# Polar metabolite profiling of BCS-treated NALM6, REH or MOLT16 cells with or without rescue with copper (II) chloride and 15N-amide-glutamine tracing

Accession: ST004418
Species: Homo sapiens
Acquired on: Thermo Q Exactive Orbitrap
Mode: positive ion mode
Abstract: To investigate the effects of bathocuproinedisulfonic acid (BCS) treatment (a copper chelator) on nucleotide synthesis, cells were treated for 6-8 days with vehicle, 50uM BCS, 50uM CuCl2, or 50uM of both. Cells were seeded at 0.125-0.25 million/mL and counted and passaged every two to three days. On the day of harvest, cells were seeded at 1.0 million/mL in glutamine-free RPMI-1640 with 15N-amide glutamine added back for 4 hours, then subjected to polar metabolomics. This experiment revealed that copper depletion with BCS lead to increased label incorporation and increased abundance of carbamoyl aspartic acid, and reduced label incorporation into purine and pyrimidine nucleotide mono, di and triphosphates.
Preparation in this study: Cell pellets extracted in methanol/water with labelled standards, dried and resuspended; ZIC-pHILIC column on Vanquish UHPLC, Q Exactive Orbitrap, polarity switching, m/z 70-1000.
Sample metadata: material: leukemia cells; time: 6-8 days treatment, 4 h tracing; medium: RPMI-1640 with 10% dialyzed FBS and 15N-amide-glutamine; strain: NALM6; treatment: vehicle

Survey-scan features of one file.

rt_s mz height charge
183 142.123 1.6e5 -
183 202.180 1.1e5 -
183 229.154 9.9e4 -
183 200.056 9.3e4 -
183 462.966 8.0e4 -
183 102.128 7.8e4 -
183 198.076 6.7e4 -
183 184.061 6.6e4 -
184 156.066 2.4e5 -
184 271.092 1.5e5 -
184 156.102 8.4e4 -
184 128.143 8.2e4 -
184 761.986 7.8e4 -
184 324.063 7.7e4 -
184 333.333 7.6e4 -
184 188.092 6.8e4 -
184 290.268 5.7e4 -
186 132.066 2.3e5 -
186 170.093 1.5e5 -
186 218.083 9.9e4 -
186 114.055 9.3e4 -
186 168.011 6.7e4 -
186 253.128 6.4e4 -
187 144.982 6.1e5 -
187 232.081 2.6e5 -
187 296.059 1.1e5 -
187 81.394 1.1e5 -
189 445.176 5.6e4 -
190 313.102 6.3e5 1
190 148.097 1.6e5 -
190 160.061 8.7e4 -
190 461.206 6.4e4 -
192 215.102 6.2e4 -
193 305.302 2.1e5 -
193 172.116 6.1e4 -
193 350.156 5.5e4 -
193 167.034 5.2e4 -
196 166.098 2.0e5 -
196 303.070 1.7e5 -
196 277.218 1.6e5 -
198 147.077 1.5e5 -
198 139.087 1.1e5 -
198 217.070 8.8e4 -
198 144.138 7.2e4 -
199 98.071 3.7e5 -
199 103.087 2.3e5 -
199 112.087 2.0e5 -
199 136.087 1.8e5 -
199 97.076 1.7e5 -
199 316.065 1.4e5 -
199 138.103 9.9e4 -
199 500.875 7.9e4 -
199 175.123 6.9e4 -
199 179.093 6.5e4 -
199 854.562 6.2e4 -
201 498.879 2.5e5 -
201 204.123 1.5e5 -
201 272.059 7.7e4 -
201 799.634 5.8e4 -
201 134.071 5.5e4 -
202 482.905 6.8e5 1
202 222.097 2.5e5 -
202 207.074 1.6e5 -
202 218.066 1.1e5 -
204 142.050 2.1e5 -
204 243.111 2.0e5 -
204 229.118 7.8e4 -
204 722.506 7.6e4 -
204 377.144 7.5e4 -
204 662.019 6.0e4 -
205 126.055 1.3e5 -
205 900.855 9.7e4 -
205 245.065 8.6e4 -
205 146.118 7.9e4 -
205 475.011 6.8e4 -
205 926.821 6.4e4 -
205 158.118 6.3e4 -
207 910.846 3.9e5 1
207 599.057 1.6e5 -
207 306.080 1.5e5 -
207 288.070 1.3e5 -
207 271.044 1.1e5 -
208 152.071 5.8e5 -
208 905.890 4.0e5 -
208 139.050 2.4e5 -
208 100.039 2.1e5 -
208 121.040 1.7e5 -
208 442.911 1.1e5 -
208 283.078 1.0e5 -
208 472.914 9.9e4 -
208 239.175 8.9e4 -
208 913.846 6.8e4 -
208 114.068 6.1e4 -
210 95.060 5.8e5 -
210 134.060 1.3e5 -
210 267.083 7.3e4 -
210 112.076 5.4e4 -
211 124.039 1.7e5 -
211 116.071 1.1e5 -
211 97.652 7.9e4 -
